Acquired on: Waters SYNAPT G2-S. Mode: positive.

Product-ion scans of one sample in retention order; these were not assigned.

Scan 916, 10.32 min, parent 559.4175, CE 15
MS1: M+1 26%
559.423=65
559.413=100
554.030=20
545.707=39
541.271=38
532.857=16
477.110=17
474.813=15
461.271=40
460.904=49
444.053=20
442.084=23
399.939=13
390.895=24
357.423=44
351.152=20
344.812=20
330.788=13
328.104=17
319.220=14
299.092=13
290.057=15
232.814=13
186.908=21
176.957=21
166.939=19
161.145=15
126.975=17

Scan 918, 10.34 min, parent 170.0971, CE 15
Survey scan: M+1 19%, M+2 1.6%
170.097=100
168.155=20
164.939=25
164.917=33
163.105=21
157.969=33
157.088=74
156.866=23
156.166=65
152.063=70
152.006=18
151.960=22
144.096=20
143.094=48
142.053=27
135.859=46
128.061=55
122.038=23
117.057=20
117.036=26
116.980=34
115.056=25
113.928=30
107.082=21
103.050=52

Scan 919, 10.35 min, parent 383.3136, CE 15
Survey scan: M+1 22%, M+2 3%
383.313=100
358.416=16
351.197=13
350.075=10
349.885=7
348.108=9
327.389=12
321.895=20
295.184=11
282.824=7
278.938=7
278.744=10
241.046=11
227.176=25
221.968=7
219.079=11
204.986=9
201.138=10
196.784=13
185.888=11
171.101=10
168.057=7
167.074=7
150.976=12
137.019=11

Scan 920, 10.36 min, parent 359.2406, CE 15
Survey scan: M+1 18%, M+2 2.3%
359.241=100
343.165=4
314.351=2
313.200=2
296.818=2
290.312=4
288.069=2
247.026=2
246.022=2
231.064=4
224.035=2
201.164=2
195.088=2
172.174=2
170.098=2
170.070=3
158.031=2
140.122=4
119.086=6
117.069=3
107.085=3
105.972=2

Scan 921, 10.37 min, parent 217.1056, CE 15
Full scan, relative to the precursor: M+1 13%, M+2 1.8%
184.073=37
177.126=38
176.106=31
174.103=29
162.057=27
159.092=40
149.030=59
148.115=27
148.087=31
144.081=62
134.098=58
129.861=37
128.062=35
122.081=31
122.063=40
116.048=37
106.069=100
104.050=27

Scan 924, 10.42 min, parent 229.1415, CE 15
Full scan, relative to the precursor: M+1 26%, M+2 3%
219.945=39
217.240=39
214.114=37
206.058=47
202.042=41
201.048=69
199.844=47
195.101=51
190.940=37
186.102=59
182.079=100
174.102=76
173.948=59
171.093=39
169.891=76
162.098=39
154.068=53
149.070=41
148.185=63
148.088=37
147.827=39
143.051=47
142.045=35
129.171=39
127.880=61
105.880=41
105.044=44
101.029=39

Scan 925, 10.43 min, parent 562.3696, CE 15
562.373=100
554.431=5
553.523=8
538.654=5
536.257=11
534.977=8
526.338=9
526.277=5
522.966=7
519.203=8
501.426=5
472.477=6
466.056=5
463.681=6
459.821=6
453.967=6
407.012=5
394.966=11
356.018=5
351.725=9
350.136=6
255.155=4
248.815=5
226.959=6
216.841=7
210.005=5
204.800=4
106.950=4

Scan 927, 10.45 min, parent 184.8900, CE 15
172.084=69
160.089=85
155.061=100
146.096=58
144.042=62
143.074=69
117.039=62

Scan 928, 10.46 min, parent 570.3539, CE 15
564.488=38
527.411=89
487.329=57
469.682=54
438.822=95
437.191=65
437.047=54
424.820=46
417.126=43
408.008=84
401.993=100
397.421=51
390.849=38
359.907=54
330.897=68
321.861=41
318.055=54
312.882=49
285.065=43
283.258=51
270.898=65
269.140=89
245.074=81
233.078=49
232.977=43
230.987=59
227.957=65
168.987=41

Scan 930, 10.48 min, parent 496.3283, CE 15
496.334=76
492.590=48
480.059=54
463.307=62
463.283=79
463.258=43
450.043=51
446.166=42
438.470=58
431.515=48
418.057=100
384.937=50
384.690=64
344.317=96
310.787=87
296.287=48
286.983=60
275.878=54
247.868=72
235.100=58
216.902=42
196.787=62
195.961=51
179.136=64
159.818=44
158.858=50
143.140=66
124.963=52

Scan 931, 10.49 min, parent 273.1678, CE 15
273.169=100
269.922=9
258.194=9
256.182=20
230.189=8
230.037=21
222.757=17
217.150=15
217.144=6
217.134=9
203.068=12
201.128=8
199.089=14
187.134=10
176.142=26
168.081=12
159.053=16
158.096=16
158.071=14
157.074=11
120.067=9
115.055=11
108.975=12

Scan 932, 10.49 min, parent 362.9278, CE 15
324.362=76
318.164=59
308.269=55
297.108=90
295.700=66
278.118=52
269.805=100
261.127=93
241.278=52
224.115=48
211.220=52
205.808=93
192.152=79
176.871=48
144.931=52
129.069=55
126.977=52
116.064=66

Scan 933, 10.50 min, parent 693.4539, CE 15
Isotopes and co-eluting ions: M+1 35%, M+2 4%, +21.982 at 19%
693.460=97
639.047=38
564.782=52
558.774=30
557.290=38
536.669=32
515.715=53
511.146=39
507.966=45
506.363=32
434.068=38
432.882=41
418.059=30
401.271=55
352.799=50
344.831=36
341.299=41
312.298=36
284.935=29
278.881=55
268.848=36
228.126=32
217.837=33
217.077=29
216.837=100
204.019=64
166.092=29
160.971=50

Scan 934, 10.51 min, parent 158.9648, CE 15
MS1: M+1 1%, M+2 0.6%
157.090=54
146.073=54
143.071=86
134.063=100
127.055=46
116.050=54

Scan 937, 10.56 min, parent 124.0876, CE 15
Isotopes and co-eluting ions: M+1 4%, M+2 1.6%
124.087=100
123.099=40

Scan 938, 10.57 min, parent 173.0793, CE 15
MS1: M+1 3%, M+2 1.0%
159.101=51
158.101=37
158.097=91
158.072=65
157.042=49
147.096=79
146.081=42
144.079=44
135.102=35
134.098=84
134.073=33
132.063=100
130.068=33
118.066=42

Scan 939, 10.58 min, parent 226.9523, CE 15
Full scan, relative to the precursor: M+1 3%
212.065=89
211.133=62
189.026=43
185.122=54
184.101=62
172.088=62
158.082=76
148.912=41
148.089=97
147.093=46
146.099=41
144.085=72
134.098=46
133.103=100
130.068=68
118.063=43

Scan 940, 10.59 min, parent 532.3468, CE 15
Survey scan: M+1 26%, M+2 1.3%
403.768=56
397.025=33
389.809=29
363.767=40
361.400=40
352.836=31
339.371=50
338.922=31
313.970=35
281.898=73
274.014=38
268.975=31
257.040=35
225.942=40
192.910=54
185.890=69
179.974=38
168.987=100
150.982=35
147.065=40
144.927=50
134.985=60
133.013=40
128.953=58
123.114=33
108.949=54
106.950=62

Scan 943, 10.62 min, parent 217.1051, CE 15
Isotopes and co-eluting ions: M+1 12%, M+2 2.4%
217.102=35
204.109=29
201.116=36
200.116=51
191.114=29
175.101=45
174.133=29
174.093=60
162.106=100
160.865=27
160.086=39
151.123=38
148.113=33
135.094=84
135.058=56
134.097=27
133.136=38
121.088=35
116.050=51

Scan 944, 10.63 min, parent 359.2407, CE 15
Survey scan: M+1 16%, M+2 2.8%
359.240=100
346.061=3
345.219=5
333.686=3
313.888=5
313.194=5
298.122=4
277.796=3
273.140=3
269.250=4
243.994=5
237.111=3
182.947=7

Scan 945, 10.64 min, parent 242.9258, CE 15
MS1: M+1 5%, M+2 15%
225.989=43
203.801=38
193.069=87
188.108=49
187.098=82
184.099=41
184.077=69
183.081=49
166.067=56
162.105=67
162.090=38
148.076=85
124.090=100
121.079=46
117.059=38
115.954=62
115.055=87
108.059=44

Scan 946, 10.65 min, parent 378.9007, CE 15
361.320=55
325.115=36
322.154=60
310.132=55
291.732=32
279.129=32
279.113=34
245.118=60
211.107=32
201.012=32
194.999=45
184.981=40
184.885=66
159.015=47
117.058=70
115.110=55
107.143=100
106.951=45

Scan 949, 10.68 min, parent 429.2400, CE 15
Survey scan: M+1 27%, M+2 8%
426.463=32
419.884=56
400.043=24
386.796=41
371.195=30
345.726=29
338.969=26
333.107=35
327.784=24
321.154=23
315.987=26
311.298=47
311.290=70
250.983=27
235.808=45
226.951=58
215.103=35
204.106=42
204.086=38
184.893=33
184.888=32
161.015=39
159.900=21
158.967=100
157.990=24
145.082=41
135.888=79
132.989=26

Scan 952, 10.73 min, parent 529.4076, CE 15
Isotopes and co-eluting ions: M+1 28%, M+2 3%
529.411=52
509.606=26
465.141=39
461.115=32
447.171=27
434.388=21
392.318=25
329.233=29
312.906=18
269.243=25
247.058=100
226.956=20
195.099=48
192.033=18
190.910=18
185.889=21
124.924=16
123.941=75
122.926=66
106.952=36

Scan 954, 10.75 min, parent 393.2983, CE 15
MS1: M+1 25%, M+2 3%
393.297=100
381.878=26
376.685=33
373.037=24
366.255=29
362.308=49
347.227=44
345.762=38
331.753=25
331.147=25
316.707=29
302.781=24
295.246=32
291.843=33
278.285=23
259.985=24
241.100=30
226.184=46
204.767=33
196.058=35
195.200=25
194.967=26
190.906=26
187.964=29
165.060=39
160.181=23
156.972=23
125.131=24

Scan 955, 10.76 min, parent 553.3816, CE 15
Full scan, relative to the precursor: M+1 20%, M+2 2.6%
553.382=100
534.735=1
531.772=2
525.276=2
496.108=2
496.075=1
495.214=1
464.163=1
461.492=1
443.350=2
429.030=1
390.897=2
367.692=1
354.164=2
351.931=2
337.065=2
325.962=1
323.930=2
315.098=1
298.107=1
284.824=1
283.267=2
237.240=2
234.776=1
227.196=2
216.842=2
183.081=1
166.085=2

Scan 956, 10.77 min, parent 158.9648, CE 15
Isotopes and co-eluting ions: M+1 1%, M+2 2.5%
157.089=31
147.103=81
143.074=100
143.069=41
132.891=36
132.070=44
125.024=70
123.079=72
115.054=54
103.055=44

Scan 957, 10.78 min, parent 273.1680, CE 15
273.169=100
258.121=25
256.210=16
232.066=18
218.167=21
218.119=20
215.073=15
201.119=17
201.049=35
188.116=15
185.066=21
180.086=23
174.065=16
158.061=25
157.191=21
147.086=23
135.080=22
104.049=25

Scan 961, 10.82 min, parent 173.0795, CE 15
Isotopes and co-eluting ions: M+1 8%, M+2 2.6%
173.078=29
170.916=50
166.865=46
161.092=100
159.054=82
158.096=31
153.841=36
145.967=34
144.086=35
143.064=48
136.076=71
133.102=67
132.086=44
118.044=44
117.060=100
117.055=38
105.044=38
103.030=29

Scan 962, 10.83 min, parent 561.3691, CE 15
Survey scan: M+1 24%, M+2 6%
561.367=100
559.191=16
553.767=18
537.141=20
534.228=15
529.754=28
524.940=18
485.104=29
475.917=48
462.064=15
459.254=42
378.741=14
359.109=16
358.699=15
340.298=24
322.917=15
290.775=56
276.837=15
274.795=21
255.055=18
224.877=17
224.870=16
182.895=14
174.939=24
148.963=30
145.100=26
139.915=22
114.995=14

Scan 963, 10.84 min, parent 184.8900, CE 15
168.080=55
159.120=79
145.054=66
105.045=100

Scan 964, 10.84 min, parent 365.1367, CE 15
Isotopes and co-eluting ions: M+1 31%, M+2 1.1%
313.713=100
313.290=75
307.815=75
271.896=100
240.730=100
202.096=96

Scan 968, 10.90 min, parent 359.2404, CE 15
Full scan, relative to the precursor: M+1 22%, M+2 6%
359.242=100
325.316=4
318.150=4
316.146=2
241.789=2
237.130=3
231.148=2
200.861=2
178.095=2
158.033=4

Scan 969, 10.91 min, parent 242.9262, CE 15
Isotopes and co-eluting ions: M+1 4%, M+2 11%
213.117=77
212.116=37
200.101=44
190.136=40
188.147=60
187.114=50
185.111=46
182.117=36
175.118=58
144.087=92
132.081=33
124.088=100
107.086=63

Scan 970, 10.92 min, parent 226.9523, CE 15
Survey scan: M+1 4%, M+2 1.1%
224.064=46
200.107=56
192.085=56
190.065=100
189.115=33
174.090=58
171.093=100
148.110=81
148.086=56
132.083=48
132.071=56
129.044=35
117.056=44
107.061=31

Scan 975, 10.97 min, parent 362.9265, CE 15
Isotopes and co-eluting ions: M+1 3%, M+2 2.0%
352.944=47
349.281=26
346.747=28
343.078=38
337.411=30
328.200=45
319.967=49
309.272=30
305.153=75
294.324=100
250.104=32
241.086=43
229.078=34
222.906=26
190.915=42
148.076=43

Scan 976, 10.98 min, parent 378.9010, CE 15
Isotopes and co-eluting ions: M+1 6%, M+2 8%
366.390=91
352.262=97
344.158=79
336.173=53
336.071=62
319.063=91
260.866=44
248.103=68
245.112=41
238.137=91
210.135=62
122.061=100

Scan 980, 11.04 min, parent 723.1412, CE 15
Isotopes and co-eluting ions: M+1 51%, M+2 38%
684.057=53
680.649=36
655.057=45
649.265=36
632.860=71
625.791=53
603.366=45
588.342=36
584.354=35
530.134=76
498.658=40
494.315=100
413.058=51
394.694=40
394.246=51
382.861=35
374.821=56
370.980=47
365.231=49
362.765=58
324.148=38
317.974=55
317.772=73
268.848=36
250.969=53
216.925=49
173.169=85
114.894=51

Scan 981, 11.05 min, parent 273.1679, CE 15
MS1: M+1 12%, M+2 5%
273.166=28
241.120=37
231.121=67
230.183=43
212.120=39
206.127=41
201.048=63
198.118=100
187.018=33
180.084=54
176.952=59
176.108=37
175.134=30
159.057=54
150.091=41
137.109=43

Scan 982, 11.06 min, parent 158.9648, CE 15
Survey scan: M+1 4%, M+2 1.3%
147.080=51
123.079=100
115.058=83
106.050=43

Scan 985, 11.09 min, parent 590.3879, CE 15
590.384=100
584.400=41
581.658=52
566.356=27
540.197=28
520.149=29
509.123=43
483.019=34
475.345=51
471.968=28
468.887=57
440.808=35
432.757=29
432.145=35
431.338=44
428.206=32
400.835=49
390.950=34
379.788=33
347.989=38
275.694=33
263.085=27
249.131=32
241.891=32
184.893=97
160.917=28
155.864=33
125.940=61

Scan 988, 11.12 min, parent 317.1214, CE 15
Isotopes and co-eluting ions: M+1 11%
317.119=89
271.244=41
263.982=100
256.081=50
215.158=73
215.115=57
202.123=43
199.134=43
197.098=52
187.081=54
148.113=34
122.087=73
112.898=39

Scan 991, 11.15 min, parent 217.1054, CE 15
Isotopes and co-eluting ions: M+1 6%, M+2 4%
204.963=77
202.888=41
190.120=38
190.058=54
190.028=62
184.073=49
177.050=49
175.990=59
174.106=67
170.932=100
163.098=72
163.032=41
161.110=51
149.094=56
145.091=49
145.081=67
143.074=79
133.088=87
132.067=67
116.054=46

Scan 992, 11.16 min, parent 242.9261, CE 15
226.084=32
218.143=63
212.148=29
211.123=28
210.085=58
207.117=66
201.141=43
189.099=37
187.131=63
187.106=45
186.126=31
172.112=100
172.084=49
170.098=23
162.101=40
161.106=23
160.085=77
145.091=24
142.067=28
128.060=29
121.080=31

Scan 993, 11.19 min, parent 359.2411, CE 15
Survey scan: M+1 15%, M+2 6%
359.245=100
359.236=75
319.831=3
319.168=3
314.197=3
283.227=3
281.087=3
255.155=5
254.744=5
252.123=4
232.982=6
229.008=3
220.996=3
214.095=5
197.115=2
151.126=3

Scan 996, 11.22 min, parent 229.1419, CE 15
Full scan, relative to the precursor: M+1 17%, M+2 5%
229.144=56
222.258=31
220.803=38
214.096=36
213.795=61
213.113=69
204.809=55
201.138=48
199.954=58
198.105=44
183.237=100
178.895=34
175.130=34
170.213=52
169.100=47
167.170=52
165.893=39
149.095=28
148.084=28
147.087=58
145.816=34
141.854=56
136.178=55
128.923=62
124.086=41
107.062=28
101.990=53
101.037=30

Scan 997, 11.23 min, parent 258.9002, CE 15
257.096=51
238.934=51
220.113=90
219.118=51
208.248=46
203.199=34
189.138=51
187.122=39
175.095=51
174.102=63
169.077=59
163.097=46
162.131=49
149.119=51
147.104=100
116.849=34
106.068=88

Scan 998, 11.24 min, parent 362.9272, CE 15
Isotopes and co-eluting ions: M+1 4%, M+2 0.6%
343.701=79
323.735=45
295.932=61
256.869=42
254.807=85
185.096=100
184.889=79
174.870=94
162.025=97
150.135=42
134.108=85

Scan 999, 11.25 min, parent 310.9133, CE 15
281.920=57
245.886=67
231.053=67
227.168=57
222.138=100
215.103=90
215.086=50
215.057=77
211.119=73
200.119=80
158.098=80
151.099=87
148.087=60
143.044=100
107.085=70

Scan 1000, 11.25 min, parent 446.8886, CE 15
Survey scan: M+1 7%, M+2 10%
409.201=38
407.110=41
406.310=49
403.188=69
369.296=69
350.953=97
341.719=54
324.171=41
310.009=59
291.974=38
261.083=87
227.043=100
226.954=74
202.929=54
183.014=46
175.153=38
133.106=41

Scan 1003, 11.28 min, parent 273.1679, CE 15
273.168=100
256.168=9
246.977=18
243.952=13
230.158=11
228.138=17
221.122=17
205.070=21
199.892=9
199.034=32
186.105=14
181.090=23
174.092=12
166.049=13
163.146=11
158.116=12
158.072=18
152.104=9
137.083=13
132.063=11
115.989=9
109.075=14
